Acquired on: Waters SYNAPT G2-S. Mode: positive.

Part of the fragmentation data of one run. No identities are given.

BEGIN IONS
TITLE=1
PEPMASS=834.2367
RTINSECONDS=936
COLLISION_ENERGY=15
207.0321 320
221.0837 523
266.9978 297
281.0497 610
282.0551 239
283.0476 268
355.0695 999
356.0689 604
357.0670 560
834.2363 386
END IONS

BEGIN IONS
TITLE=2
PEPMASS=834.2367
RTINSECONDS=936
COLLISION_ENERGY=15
147.0661 211
207.0326 176
221.0832 442
266.9989 444
281.0491 645
282.0520 217
355.0691 999
356.0666 327
357.0675 562
834.2367 350
END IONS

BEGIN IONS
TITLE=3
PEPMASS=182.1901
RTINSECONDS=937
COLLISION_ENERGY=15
57.0706 799
100.1134 874
116.0169 549
133.0142 549
137.0626 350
154.0817 400
157.1023 375
168.0460 999
END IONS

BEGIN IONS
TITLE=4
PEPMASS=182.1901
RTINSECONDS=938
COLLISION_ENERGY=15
139.0995 303
149.0270 518
154.0863 999
163.0446 392
172.0251 303
END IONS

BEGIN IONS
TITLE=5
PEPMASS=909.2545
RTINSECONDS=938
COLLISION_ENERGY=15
221.0841 672
281.0502 489
341.0161 632
343.0132 436
355.0690 779
356.0694 459
429.0867 462
430.0878 457
431.0864 539
909.2538 999
END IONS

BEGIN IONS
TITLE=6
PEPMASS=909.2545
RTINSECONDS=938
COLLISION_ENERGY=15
221.0842 667
281.0513 475
341.0184 799
342.0185 436
343.0138 478
355.0689 814
357.0673 781
430.0845 463
431.0850 655
909.2592 999
END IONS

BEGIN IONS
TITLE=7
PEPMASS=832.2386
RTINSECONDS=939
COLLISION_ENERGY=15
147.0666 188
221.0844 398
266.9973 214
281.0506 552
282.0487 129
341.0199 250
355.0693 999
356.0702 263
357.0659 158
832.2404 381
END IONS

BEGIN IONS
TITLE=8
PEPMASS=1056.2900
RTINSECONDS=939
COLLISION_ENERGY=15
207.0323 427
221.0840 703
281.0508 999
282.0524 413
341.0160 430
355.0691 934
356.0705 439
357.0663 380
429.0891 236
1056.2950 812
END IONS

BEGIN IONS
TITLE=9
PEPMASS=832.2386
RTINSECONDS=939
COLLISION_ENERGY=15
221.0841 340
266.9989 197
281.0504 549
282.0522 179
341.0185 212
355.0692 999
356.0699 297
357.0680 186
415.0343 103
832.2324 239
END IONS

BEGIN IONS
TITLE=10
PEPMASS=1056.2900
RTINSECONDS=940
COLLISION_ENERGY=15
207.0317 345
221.0846 597
281.0503 915
282.0514 285
283.0493 253
341.0164 491
355.0691 999
356.0690 552
357.0681 379
1056.2925 752
END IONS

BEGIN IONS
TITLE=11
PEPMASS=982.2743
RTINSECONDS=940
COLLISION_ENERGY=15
221.0837 355
281.0504 999
282.0513 402
283.0481 249
341.0166 571
355.0685 490
356.0695 325
429.0878 450
430.0889 347
982.2776 853
END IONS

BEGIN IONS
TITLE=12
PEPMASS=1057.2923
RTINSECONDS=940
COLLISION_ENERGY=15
207.0322 274
221.0846 528
281.0513 829
282.0509 285
341.0160 323
355.0688 999
356.0708 276
357.0685 506
429.0874 350
1057.2886 780
END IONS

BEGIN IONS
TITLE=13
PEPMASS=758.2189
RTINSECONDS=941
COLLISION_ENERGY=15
147.0658 176
221.0807 145
222.0858 154
281.0510 999
282.0506 326
341.0188 355
355.0714 127
415.0341 157
503.1051 155
758.2170 280
END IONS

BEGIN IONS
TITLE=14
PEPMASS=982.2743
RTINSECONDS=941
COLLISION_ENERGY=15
207.0328 379
221.0846 440
281.0506 999
341.0173 592
342.0175 307
343.0147 294
355.0699 466
356.0701 309
429.0858 428
982.2756 814
END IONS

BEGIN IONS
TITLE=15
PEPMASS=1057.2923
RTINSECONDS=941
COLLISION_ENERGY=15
221.0836 905
281.0511 680
282.0504 417
341.0175 514
343.0159 405
355.0697 999
356.0665 328
357.0658 502
431.0862 306
1057.2882 995
END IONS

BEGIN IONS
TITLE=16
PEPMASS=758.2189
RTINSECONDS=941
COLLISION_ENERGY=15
207.0328 149
221.0837 358
281.0499 999
282.0490 219
283.0482 190
341.0161 458
415.0352 151
429.0861 228
503.1083 142
758.2197 345
END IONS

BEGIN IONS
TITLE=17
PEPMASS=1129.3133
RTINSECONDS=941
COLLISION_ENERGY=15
221.0842 599
266.9984 278
281.0503 821
341.0156 368
355.0684 999
357.0679 311
429.0869 731
983.2648 245
1054.2931 308
1129.3146 585
END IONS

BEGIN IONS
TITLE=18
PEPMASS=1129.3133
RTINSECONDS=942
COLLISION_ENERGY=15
207.0326 395
221.0843 866
281.0498 893
341.0172 590
355.0674 999
355.0739 338
429.0879 755
430.0889 416
431.0849 378
1129.3151 555
END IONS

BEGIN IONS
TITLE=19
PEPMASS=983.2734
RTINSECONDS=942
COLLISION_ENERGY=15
221.0838 609
281.0510 999
282.0512 500
283.0482 592
341.0173 402
343.0131 403
355.0715 423
357.0673 512
430.0899 449
983.2729 929
END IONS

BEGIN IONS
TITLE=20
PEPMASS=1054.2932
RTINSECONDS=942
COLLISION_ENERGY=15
207.0318 258
221.0840 475
281.0507 999
282.0509 272
341.0172 416
355.0687 983
356.0693 300
429.0871 329
503.1048 239
1054.2930 550
END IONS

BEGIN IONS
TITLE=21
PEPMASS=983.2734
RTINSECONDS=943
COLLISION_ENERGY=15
207.0324 447
221.0844 671
281.0506 999
282.0515 492
283.0493 697
341.0169 513
342.0172 476
355.0681 602
356.0700 413
983.2764 979
END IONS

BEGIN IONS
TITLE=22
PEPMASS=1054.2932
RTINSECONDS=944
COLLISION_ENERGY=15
207.0322 267
221.0838 451
281.0511 797
282.0515 217
341.0166 418
355.0697 999
356.0695 304
415.0357 192
429.0868 328
1054.2930 496
END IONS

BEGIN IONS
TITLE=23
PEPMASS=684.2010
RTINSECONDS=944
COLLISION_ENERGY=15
147.0646 351
207.0317 406
221.0840 445
266.9968 374
341.0167 999
342.0148 421
355.0688 646
429.0841 399
430.0869 359
684.2026 368
END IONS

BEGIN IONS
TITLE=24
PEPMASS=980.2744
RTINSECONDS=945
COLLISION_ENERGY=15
207.0327 289
221.0849 516
281.0505 999
282.0517 253
341.0181 616
342.0196 193
355.0694 596
429.0874 603
503.1074 228
980.2751 496
END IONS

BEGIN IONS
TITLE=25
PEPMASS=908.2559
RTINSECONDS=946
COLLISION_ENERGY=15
221.0848 679
266.9972 434
281.0500 619
341.0184 889
355.0704 999
356.0700 582
357.0660 531
429.0883 724
431.0863 624
908.2593 734
END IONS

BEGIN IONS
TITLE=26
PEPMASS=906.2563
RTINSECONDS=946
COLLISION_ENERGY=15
207.0329 334
221.0840 724
266.9987 367
281.0508 839
341.0175 898
355.0686 999
356.0696 324
429.0876 851
430.0882 414
906.2573 516
END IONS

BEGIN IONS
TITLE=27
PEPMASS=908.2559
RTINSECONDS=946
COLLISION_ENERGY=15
221.0840 574
222.0844 375
281.0507 623
341.0184 610
355.0686 999
356.0711 843
357.0658 481
429.0908 581
431.0849 573
908.2551 858
END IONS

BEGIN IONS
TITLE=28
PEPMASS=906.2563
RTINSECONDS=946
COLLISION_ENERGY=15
221.0835 723
267.0002 278
281.0517 750
341.0187 918
342.0164 318
355.0696 999
356.0700 368
429.0880 811
430.0884 336
906.2547 494
END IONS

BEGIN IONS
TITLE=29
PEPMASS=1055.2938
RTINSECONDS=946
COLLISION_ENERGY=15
207.0331 268
221.0844 514
281.0510 692
282.0509 243
341.0179 346
355.0694 999
356.0705 338
357.0673 204
429.0871 293
1055.2900 383
END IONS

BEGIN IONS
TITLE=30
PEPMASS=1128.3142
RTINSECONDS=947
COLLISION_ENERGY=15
207.0317 371
221.0841 552
281.0504 622
341.0181 395
355.0693 999
356.0690 342
357.0684 233
429.0876 566
430.0871 257
1128.3130 620
END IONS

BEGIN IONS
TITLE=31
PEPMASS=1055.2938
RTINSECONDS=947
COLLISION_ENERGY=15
207.0319 243
221.0838 617
281.0507 837
282.0514 257
341.0174 374
355.0691 999
356.0691 375
357.0673 194
429.0882 421
1055.2943 523
END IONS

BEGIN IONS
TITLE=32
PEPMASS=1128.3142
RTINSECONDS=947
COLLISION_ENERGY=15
207.0314 235
221.0832 448
281.0506 754
341.0177 567
355.0699 999
356.0707 286
357.0671 140
429.0881 710
430.0895 310
1128.3164 483
END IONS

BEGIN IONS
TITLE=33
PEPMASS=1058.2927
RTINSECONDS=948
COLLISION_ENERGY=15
207.0325 282
221.0819 290
222.0841 294
281.0513 397
283.0497 531
355.0695 566
356.0681 541
357.0661 610
358.0659 300
1058.2887 999
END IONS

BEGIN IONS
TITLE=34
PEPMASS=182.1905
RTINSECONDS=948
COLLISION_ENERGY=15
81.0707 379
100.1098 565
106.0653 999
154.0872 723
168.0493 379
END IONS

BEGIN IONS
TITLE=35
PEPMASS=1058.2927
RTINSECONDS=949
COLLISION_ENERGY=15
221.0846 775
281.0494 625
282.0507 571
283.0472 366
341.0173 425
343.0157 439
355.0692 677
356.0710 530
357.0664 999
1058.2908 893
END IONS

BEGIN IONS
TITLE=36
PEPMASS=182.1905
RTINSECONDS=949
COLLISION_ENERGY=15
135.1006 999
137.1061 333
140.0765 428
END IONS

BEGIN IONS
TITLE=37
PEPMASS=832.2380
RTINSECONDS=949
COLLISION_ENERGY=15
221.0840 444
266.9983 318
281.0504 564
326.9656 159
341.0152 338
355.0696 999
356.0727 262
357.0670 327
415.0318 188
832.2333 251
END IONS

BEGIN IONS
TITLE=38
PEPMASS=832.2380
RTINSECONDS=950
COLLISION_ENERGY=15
147.0655 148
221.0858 400
266.9992 181
281.0504 655
282.0491 119
341.0203 227
355.0699 999
356.0721 189
357.0671 165
832.2374 205
END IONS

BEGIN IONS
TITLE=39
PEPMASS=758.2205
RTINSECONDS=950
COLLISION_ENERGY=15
147.0658 160
207.0317 194
221.0828 148
281.0510 999
282.0516 221
341.0175 375
355.0665 143
429.0862 130
503.1079 189
758.2169 207
END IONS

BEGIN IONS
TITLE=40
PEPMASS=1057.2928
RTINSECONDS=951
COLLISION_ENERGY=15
207.0318 359
221.0839 691
281.0509 715
282.0510 349
283.0472 314
341.0164 386
355.0682 991
356.0705 474
357.0660 528
1057.2913 999
END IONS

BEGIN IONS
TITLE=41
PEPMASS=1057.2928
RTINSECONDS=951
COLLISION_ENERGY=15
221.0844 499
281.0504 633
282.0512 410
283.0492 337
341.0178 333
343.0126 242
355.0691 759
356.0697 434
357.0663 528
1057.2925 999
END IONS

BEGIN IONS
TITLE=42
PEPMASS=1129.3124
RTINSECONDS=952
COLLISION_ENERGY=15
207.0318 271
221.0846 568
281.0502 727
341.0190 521
355.0687 999
356.0699 369
429.0877 570
430.0885 254
431.0851 187
1129.3151 560
END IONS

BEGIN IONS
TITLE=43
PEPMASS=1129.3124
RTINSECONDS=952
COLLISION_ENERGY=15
207.0321 355
221.0846 601
281.0504 753
341.0174 555
355.0690 999
356.0688 400
357.0674 226
429.0887 660
430.0889 337
1129.3113 802
END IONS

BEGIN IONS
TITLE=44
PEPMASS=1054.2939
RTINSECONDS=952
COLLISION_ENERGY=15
207.0328 241
221.0843 579
281.0507 700
282.0516 176
341.0177 361
355.0693 999
356.0692 341
357.0664 182
429.0872 299
1054.2908 463
END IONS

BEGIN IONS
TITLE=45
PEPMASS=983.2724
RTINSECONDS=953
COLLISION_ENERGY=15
221.0840 814
281.0513 999
282.0521 518
283.0485 708
341.0169 519
343.0161 407
355.0697 409
357.0688 432
431.0857 404
983.2789 781
END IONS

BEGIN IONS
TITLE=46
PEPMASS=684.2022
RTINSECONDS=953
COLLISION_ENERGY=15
207.0295 292
221.0824 280
266.9978 294
281.0517 366
341.0182 999
342.0164 424
343.0201 211
355.0694 255
356.0742 215
429.0875 587
END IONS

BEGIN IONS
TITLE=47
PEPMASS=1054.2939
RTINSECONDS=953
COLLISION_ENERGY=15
207.0326 270
221.0841 562
281.0506 761
282.0512 188
341.0182 403
355.0690 999
356.0689 305
429.0875 326
503.1062 181
1054.2933 509
END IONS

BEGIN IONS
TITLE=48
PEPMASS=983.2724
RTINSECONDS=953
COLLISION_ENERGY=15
221.0850 616
281.0507 999
282.0523 793
283.0472 481
341.0164 658
343.0173 672
355.0694 403
429.0887 462
430.0867 433
983.2648 896
END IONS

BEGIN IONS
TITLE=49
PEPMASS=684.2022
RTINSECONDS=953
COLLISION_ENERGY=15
147.0664 263
207.0335 261
221.0833 550
267.0007 208
281.0506 296
341.0177 999
342.0181 292
355.0685 282
429.0851 465
684.2009 380
END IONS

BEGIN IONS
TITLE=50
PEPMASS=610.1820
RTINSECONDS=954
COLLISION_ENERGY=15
147.0658 255
163.0928 237
221.0847 338
267.0010 806
267.9991 240
281.0475 271
355.0675 999
356.0707 576
357.0660 248
562.5350 476
END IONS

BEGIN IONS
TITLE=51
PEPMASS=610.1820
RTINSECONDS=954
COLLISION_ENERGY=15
73.0467 303
147.0658 440
221.0846 399
266.9999 999
267.9981 483
268.0036 216
281.0508 485
355.0696 851
356.0706 469
400.9821 421
END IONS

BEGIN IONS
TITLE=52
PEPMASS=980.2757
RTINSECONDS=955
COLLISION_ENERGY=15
207.0325 276
221.0846 511
281.0502 999
282.0502 262
341.0176 672
355.0695 599
429.0873 501
430.0882 214
503.1064 242
980.2757 529
END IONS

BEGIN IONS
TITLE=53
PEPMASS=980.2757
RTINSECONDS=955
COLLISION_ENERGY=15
147.0649 208
207.0326 235
221.0841 517
281.0503 999
341.0164 538
355.0685 622
429.0880 555
430.0880 216
503.1043 283
980.2747 364
END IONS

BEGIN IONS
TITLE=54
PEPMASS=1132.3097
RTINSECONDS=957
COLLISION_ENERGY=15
221.0841 450
281.0504 658
283.0476 365
355.0687 526
356.0693 536
357.0668 518
429.0866 504
430.0914 413
431.0838 527
1132.3107 999
END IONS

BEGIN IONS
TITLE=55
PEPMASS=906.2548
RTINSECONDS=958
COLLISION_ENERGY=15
207.0316 323
221.0841 806
266.9991 303
281.0505 681
341.0174 749
342.0175 348
355.0699 999
429.0869 992
430.0897 366
906.2568 634
END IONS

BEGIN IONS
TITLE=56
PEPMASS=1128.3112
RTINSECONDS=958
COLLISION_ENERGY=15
207.0317 241
221.0840 610
266.9987 174
281.0503 723
341.0172 515
355.0694 999
356.0698 279
429.0882 761
430.0894 270
1128.3114 493
END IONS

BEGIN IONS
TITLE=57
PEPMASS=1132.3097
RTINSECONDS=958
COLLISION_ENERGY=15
221.0854 533
281.0518 626
282.0518 452
355.0680 707
356.0682 539
357.0670 662
358.0685 296
429.0854 336
431.0857 458
1132.3114 999
END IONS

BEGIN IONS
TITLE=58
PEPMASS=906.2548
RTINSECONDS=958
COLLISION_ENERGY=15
221.0835 442
267.0002 359
281.0515 677
341.0178 861
342.0194 195
355.0681 999
356.0715 226
429.0883 913
430.0876 473
906.2520 326
END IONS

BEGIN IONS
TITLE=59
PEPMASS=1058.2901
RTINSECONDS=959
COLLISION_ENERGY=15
221.0838 918
222.0859 450
281.0514 999
282.0521 447
283.0480 578
341.0203 339
355.0688 963
356.0689 731
357.0682 729
1058.2870 809
END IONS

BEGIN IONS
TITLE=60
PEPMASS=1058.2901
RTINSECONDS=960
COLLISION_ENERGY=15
221.0842 936
281.0496 846
282.0496 624
283.0526 350
341.0190 541
355.0679 758
356.0688 662
357.0679 861
431.0841 374
1058.2935 999
END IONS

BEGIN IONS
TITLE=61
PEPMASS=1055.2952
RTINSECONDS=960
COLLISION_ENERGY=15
207.0315 258
221.0846 542
281.0509 962
282.0511 316
341.0175 382
355.0690 999
356.0691 457
429.0873 405
430.0876 178
1055.2938 606
END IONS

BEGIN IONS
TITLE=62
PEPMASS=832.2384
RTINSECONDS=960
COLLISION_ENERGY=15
207.0347 176
221.0845 747
266.9987 324
281.0506 697
341.0167 331
355.0681 999
356.0713 458
357.0668 227
400.9844 172
832.2348 360
END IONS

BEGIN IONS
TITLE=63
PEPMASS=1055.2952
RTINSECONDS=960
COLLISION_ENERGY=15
207.0322 310
221.0846 592
281.0507 925
282.0510 334
341.0176 443
355.0687 999
356.0697 387
357.0685 211
429.0876 258
1055.2941 583
END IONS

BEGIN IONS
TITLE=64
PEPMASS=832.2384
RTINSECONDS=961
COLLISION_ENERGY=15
221.0844 364
266.9992 262
281.0508 693
341.0187 202
355.0699 999
356.0712 323
357.0672 177
415.0361 173
832.2304 133
832.2449 157
END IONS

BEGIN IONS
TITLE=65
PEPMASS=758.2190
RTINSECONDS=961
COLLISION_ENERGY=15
147.0646 190
207.0332 189
221.0849 283
281.0508 999
283.0467 217
326.9656 164
341.0183 444
342.0175 164
355.0690 135
758.2179 202
END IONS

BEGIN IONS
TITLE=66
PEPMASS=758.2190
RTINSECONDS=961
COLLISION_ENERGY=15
147.0656 276
207.0314 200
221.0865 157
281.0499 999
282.0523 312
326.9647 165
341.0188 422
355.0692 167
415.0384 165
758.2120 180
END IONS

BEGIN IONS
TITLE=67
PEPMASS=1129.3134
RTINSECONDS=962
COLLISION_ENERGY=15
207.0321 293
221.0839 773
281.0498 865
282.0502 231
341.0174 555
355.0691 999
356.0697 423
429.0866 654
430.0893 256
1129.3105 615
END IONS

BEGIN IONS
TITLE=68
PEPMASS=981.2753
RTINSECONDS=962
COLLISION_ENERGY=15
207.0325 261
221.0839 416
281.0504 999
282.0501 251
341.0166 654
355.0674 460
356.0685 270
429.0865 538
430.0906 280
981.2653 309
END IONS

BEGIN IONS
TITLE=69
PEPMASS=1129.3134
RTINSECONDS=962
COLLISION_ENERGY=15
207.0331 297
221.0842 507
281.0498 554
341.0164 410
355.0686 999
356.0709 294
429.0886 617
430.0884 247
431.0859 198
1129.3129 498
END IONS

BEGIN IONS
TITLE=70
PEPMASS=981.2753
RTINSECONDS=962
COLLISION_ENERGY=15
207.0311 344
221.0835 719
281.0503 999
282.0512 322
341.0159 604
355.0693 621
356.0706 313
429.0882 404
430.0866 369
981.2774 513
END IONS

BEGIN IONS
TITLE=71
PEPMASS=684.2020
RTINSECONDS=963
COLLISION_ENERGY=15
147.0672 345
207.0317 303
221.0832 381
281.0507 329
341.0176 999
342.0180 300
355.0678 212
429.0862 593
430.0878 352
684.2009 277
END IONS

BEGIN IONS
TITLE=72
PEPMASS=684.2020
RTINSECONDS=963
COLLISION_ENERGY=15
207.0320 322
266.9999 295
281.0519 244
341.0189 999
342.0178 298
343.0158 210
355.0705 325
429.0905 458
430.0875 277
431.0893 197
END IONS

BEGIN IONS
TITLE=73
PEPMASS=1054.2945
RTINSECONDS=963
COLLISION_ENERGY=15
207.0323 180
221.0844 458
281.0510 705
282.0510 154
341.0171 361
355.0687 999
356.0696 228
357.0689 160
429.0863 326
1054.2941 415
END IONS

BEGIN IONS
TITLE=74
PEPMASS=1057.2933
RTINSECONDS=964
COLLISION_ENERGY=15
207.0324 270
221.0838 557
281.0496 952
283.0493 447
341.0177 430
343.0165 445
355.0694 999
356.0703 594
357.0686 535
1057.2952 937
END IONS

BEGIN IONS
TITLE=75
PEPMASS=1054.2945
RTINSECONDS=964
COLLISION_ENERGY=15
207.0321 203
221.0840 573
266.9991 199
281.0509 856
282.0508 188
341.0167 315
355.0695 999
356.0706 352
429.0879 314
1054.2939 531
END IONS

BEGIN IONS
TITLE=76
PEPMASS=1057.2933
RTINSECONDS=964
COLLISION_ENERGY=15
147.0649 259
207.0314 280
221.0836 507
281.0512 869
282.0519 489
341.0177 280
355.0690 779
356.0696 462
357.0682 516
1057.2917 999
END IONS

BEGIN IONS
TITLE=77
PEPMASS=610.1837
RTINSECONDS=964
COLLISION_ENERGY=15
147.0671 218
221.0831 464
266.9984 678
267.9950 160
281.0515 428
326.9602 148
355.0695 999
356.0699 483
357.0624 160
401.9822 145
END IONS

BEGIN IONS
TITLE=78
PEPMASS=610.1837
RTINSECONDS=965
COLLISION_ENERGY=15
221.0825 520
221.0871 318
222.0821 184
266.9988 473
268.0019 261
281.0486 280
281.0547 183
355.0680 999
356.0671 360
400.9801 285
END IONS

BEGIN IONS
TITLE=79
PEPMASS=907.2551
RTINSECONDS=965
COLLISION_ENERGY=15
221.0847 333
266.9970 322
281.0506 645
341.0193 492
355.0688 999
356.0718 333
429.0825 289
429.0908 583
430.0837 259
907.2572 276
END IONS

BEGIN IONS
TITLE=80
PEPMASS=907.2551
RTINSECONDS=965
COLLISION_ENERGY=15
221.0812 445
281.0504 572
341.0168 924
342.0158 437
355.0691 999
356.0723 535
429.0864 698
430.0884 603
431.0875 463
907.2548 375
END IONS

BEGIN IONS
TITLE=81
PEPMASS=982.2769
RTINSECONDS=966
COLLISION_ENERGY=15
147.0667 290
221.0851 529
281.0503 999
282.0501 404
341.0165 649
342.0166 336
355.0699 676
356.0704 399
429.0873 447
982.2664 538
END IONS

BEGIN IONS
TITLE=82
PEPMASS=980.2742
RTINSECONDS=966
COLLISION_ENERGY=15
207.0313 307
221.0843 562
281.0503 999
282.0500 317
341.0146 575
355.0703 563
356.0688 286
429.0878 572
503.1035 231
980.2760 538
END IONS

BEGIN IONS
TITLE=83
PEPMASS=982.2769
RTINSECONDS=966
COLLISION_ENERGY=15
221.0837 903
222.0861 425
281.0509 999
282.0517 659
341.0173 640
355.0685 739
356.0736 370
429.0902 420
982.2674 559
982.2846 485
END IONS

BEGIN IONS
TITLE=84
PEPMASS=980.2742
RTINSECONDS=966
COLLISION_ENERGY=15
207.0312 382
221.0831 498
281.0497 999
282.0498 198
341.0176 668
342.0182 192
355.0681 753
429.0883 474
503.1061 295
980.2741 456
END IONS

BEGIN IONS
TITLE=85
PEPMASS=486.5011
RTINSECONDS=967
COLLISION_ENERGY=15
62.9871 68
139.1326 182
212.2363 88
240.2650 78
287.1353 75
326.9242 72
394.4377 437
394.4475 120
395.4471 98
486.5039 999
END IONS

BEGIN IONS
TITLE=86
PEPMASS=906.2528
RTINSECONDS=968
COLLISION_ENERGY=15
207.0316 279
221.0835 639
281.0519 463
282.0531 254
341.0163 698
342.0164 337
355.0698 999
356.0689 252
429.0858 704
906.2529 472
END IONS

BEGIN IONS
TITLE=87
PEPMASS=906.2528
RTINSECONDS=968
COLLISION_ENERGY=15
207.0323 339
221.0838 695
281.0508 485
341.0171 703
342.0178 156
355.0682 662
356.0670 229
429.0891 999
430.0909 198
906.2582 270
END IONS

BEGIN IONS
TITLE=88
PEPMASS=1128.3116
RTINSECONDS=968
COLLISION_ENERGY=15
207.0314 187
221.0840 552
281.0496 636
341.0175 466
342.0179 165
355.0688 999
356.0697 366
429.0877 590
430.0863 222
1128.3118 548
END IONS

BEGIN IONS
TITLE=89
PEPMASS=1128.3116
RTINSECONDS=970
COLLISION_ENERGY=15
207.0321 264
221.0837 494
281.0505 704
282.0502 154
341.0174 463
355.0689 999
356.0695 297
429.0876 536
430.0889 200
1128.3143 602
END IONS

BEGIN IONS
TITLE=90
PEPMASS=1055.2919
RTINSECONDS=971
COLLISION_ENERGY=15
207.0327 157
221.0845 465
281.0508 671
282.0515 271
341.0167 323
355.0695 999
356.0695 405
357.0687 179
429.0865 290
1055.2919 459
END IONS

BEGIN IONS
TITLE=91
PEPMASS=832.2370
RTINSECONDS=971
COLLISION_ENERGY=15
147.0659 186
207.0324 150
221.0851 527
266.9969 168
267.0032 160
281.0506 676
326.9666 236
355.0696 999
356.0670 342
832.2370 501
END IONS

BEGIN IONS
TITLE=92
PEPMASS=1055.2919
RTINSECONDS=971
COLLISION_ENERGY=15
207.0312 234
221.0840 576
281.0511 796
282.0511 222
341.0175 346
355.0689 999
356.0677 260
429.0873 355
503.1067 195
1055.2936 467
END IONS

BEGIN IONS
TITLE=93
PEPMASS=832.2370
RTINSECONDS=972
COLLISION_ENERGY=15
78.0369 255
147.0647 220
221.0836 547
266.9988 315
281.0500 711
341.0176 268
355.0700 999
356.0713 320
357.0667 267
832.2364 265
END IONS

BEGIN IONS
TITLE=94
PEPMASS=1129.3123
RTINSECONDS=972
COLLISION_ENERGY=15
207.0325 227
221.0835 539
281.0507 699
282.0499 187
341.0169 374
355.0689 999
356.0679 310
429.0860 513
430.0871 291
1129.3136 548
END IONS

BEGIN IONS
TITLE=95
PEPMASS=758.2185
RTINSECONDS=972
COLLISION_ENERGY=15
147.0654 193
221.0871 157
266.9986 151
281.0509 999
282.0530 160
341.0179 331
342.0172 135
355.0692 158
415.0346 163
758.2252 191
END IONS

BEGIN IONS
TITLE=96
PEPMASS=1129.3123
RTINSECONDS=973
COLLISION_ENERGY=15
207.0318 310
221.0845 659
281.0498 786
341.0163 514
355.0688 999
356.0705 366
357.0665 222
429.0871 664
430.0880 400
1129.3131 577
END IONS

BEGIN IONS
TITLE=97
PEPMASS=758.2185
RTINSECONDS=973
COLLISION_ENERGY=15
147.0654 374
221.0838 374
266.9973 305
281.0503 999
282.0533 243
341.0163 694
342.0161 189
415.0359 287
503.1022 173
758.2233 336
END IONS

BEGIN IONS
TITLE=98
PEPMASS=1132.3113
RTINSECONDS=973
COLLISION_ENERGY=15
221.0847 683
281.0510 482
282.0520 446
283.0493 414
355.0684 883
356.0701 584
357.0675 565
430.0885 537
431.0856 507
1132.3087 999
END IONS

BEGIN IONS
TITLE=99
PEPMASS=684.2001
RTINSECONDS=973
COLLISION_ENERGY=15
147.0653 184
207.0321 328
266.9972 246
281.0513 193
341.0161 999
342.0154 316
343.0160 283
355.0676 348
429.0892 504
430.0910 244
END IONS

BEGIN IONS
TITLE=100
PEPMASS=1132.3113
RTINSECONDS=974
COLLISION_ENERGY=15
221.0837 429
222.0870 314
281.0503 527
341.0161 288
355.0698 310
356.0695 397
357.0654 421
429.0880 429
431.0860 460
1132.3093 999
END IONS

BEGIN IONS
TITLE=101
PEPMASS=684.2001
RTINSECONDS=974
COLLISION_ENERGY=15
73.0472 192
207.0318 328
221.0844 324
341.0166 999
355.0696 469
429.0869 371
429.0973 165
430.0898 171
431.0810 172
684.2025 340
END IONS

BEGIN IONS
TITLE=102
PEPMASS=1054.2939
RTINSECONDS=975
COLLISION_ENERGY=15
207.0312 338
221.0845 520
266.9986 164
281.0505 818
282.0519 229
341.0155 389
355.0684 999
356.0695 265
429.0870 332
1054.2927 564
END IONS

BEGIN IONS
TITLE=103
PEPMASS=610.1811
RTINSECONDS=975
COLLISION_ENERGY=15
73.0468 263
221.0850 415
222.0819 120
223.0804 131
266.9940 219
267.0000 225
281.0506 524
355.0681 999
356.0699 491
357.0675 256
END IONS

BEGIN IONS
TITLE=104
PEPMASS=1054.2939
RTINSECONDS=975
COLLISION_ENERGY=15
207.0328 385
221.0841 516
281.0510 835
341.0164 264
355.0701 999
356.0700 233
357.0664 159
429.0876 278
503.1084 199
1054.2924 560
END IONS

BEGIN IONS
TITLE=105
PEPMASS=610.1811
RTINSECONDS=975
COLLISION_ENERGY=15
221.0834 493
266.9991 546
281.0484 315
283.0501 143
326.9612 122
355.0693 999
356.0685 122
357.0651 196
357.0796 112
400.9872 204
END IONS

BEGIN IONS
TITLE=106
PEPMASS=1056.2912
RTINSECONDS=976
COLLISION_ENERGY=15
221.0832 706
222.0844 214
281.0503 716
282.0496 303
341.0184 380
355.0690 999
356.0692 425
357.0676 421
429.0887 357
1056.2876 440
END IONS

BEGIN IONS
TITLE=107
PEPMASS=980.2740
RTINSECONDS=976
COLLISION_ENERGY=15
147.0662 231
207.0327 231
221.0841 312
281.0501 999
341.0149 744
355.0708 544
415.0323 181
429.0872 592
503.1075 181
980.2726 547
END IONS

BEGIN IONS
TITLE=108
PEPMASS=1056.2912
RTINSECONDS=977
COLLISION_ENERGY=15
221.0842 448
266.9974 240
281.0491 816
282.0531 303
341.0192 296
343.0176 259
355.0699 999
356.0709 550
357.0695 474
1056.2922 874
END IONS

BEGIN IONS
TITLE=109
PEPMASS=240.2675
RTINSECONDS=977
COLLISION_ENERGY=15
107.0488 154
135.0807 364
145.1029 224
162.1298 154
164.9837 182
170.9775 378
184.0748 182
208.0309 252
228.0662 161
240.2679 999
END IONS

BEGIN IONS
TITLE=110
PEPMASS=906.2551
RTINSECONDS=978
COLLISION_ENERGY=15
207.0317 284
221.0829 422
266.9989 270
281.0485 277
341.0164 718
342.0175 205
355.0689 707
356.0706 246
429.0889 999
906.2460 262
END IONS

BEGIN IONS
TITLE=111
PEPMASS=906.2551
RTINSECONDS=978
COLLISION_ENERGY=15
147.0652 285
207.0319 407
221.0835 571
281.0497 642
341.0154 755
342.0169 361
355.0686 999
429.0876 844
430.0865 325
906.2585 405
END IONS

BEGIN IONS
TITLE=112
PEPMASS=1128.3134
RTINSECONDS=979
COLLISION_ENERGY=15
207.0320 200
221.0845 666
281.0505 695
341.0163 467
355.0691 999
356.0697 369
357.0665 162
429.0876 594
430.0872 242
1128.3098 556
END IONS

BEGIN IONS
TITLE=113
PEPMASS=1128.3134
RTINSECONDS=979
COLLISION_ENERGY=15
207.0321 234
221.0845 447
281.0505 587
282.0520 170
341.0169 455
355.0687 999
356.0696 272
429.0872 572
430.0885 257
1128.3074 429
END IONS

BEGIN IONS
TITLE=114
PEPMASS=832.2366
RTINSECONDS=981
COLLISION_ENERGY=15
147.0655 153
207.0324 162
221.0836 405
266.9975 256
281.0499 536
341.0147 231
355.0700 999
356.0685 287
415.0376 159
832.2331 210
END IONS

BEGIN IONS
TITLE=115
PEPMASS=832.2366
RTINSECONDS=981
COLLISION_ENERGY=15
207.0320 178
221.0844 414
266.9975 211
281.0510 462
282.0529 165
341.0183 188
355.0687 999
356.0694 258
357.0673 163
832.2402 273
END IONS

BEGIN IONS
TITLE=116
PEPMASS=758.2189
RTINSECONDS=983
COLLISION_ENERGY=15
207.0359 167
221.0824 258
266.9985 185
281.0496 999
282.0508 260
341.0173 458
355.0688 164
415.0358 211
429.0886 195
758.2195 320
END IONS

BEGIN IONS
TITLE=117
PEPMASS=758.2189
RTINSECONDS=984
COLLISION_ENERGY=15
147.0659 224
207.0319 216
221.0836 338
281.0500 999
282.0498 217
283.0470 183
326.9655 139
341.0168 418
503.1010 205
758.2191 232
END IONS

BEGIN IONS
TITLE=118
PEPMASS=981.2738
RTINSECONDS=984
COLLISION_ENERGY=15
207.0335 351
221.0832 527
222.0874 243
281.0509 999
283.0472 248
341.0163 679
355.0679 707
429.0866 611
430.0870 266
981.2650 275
END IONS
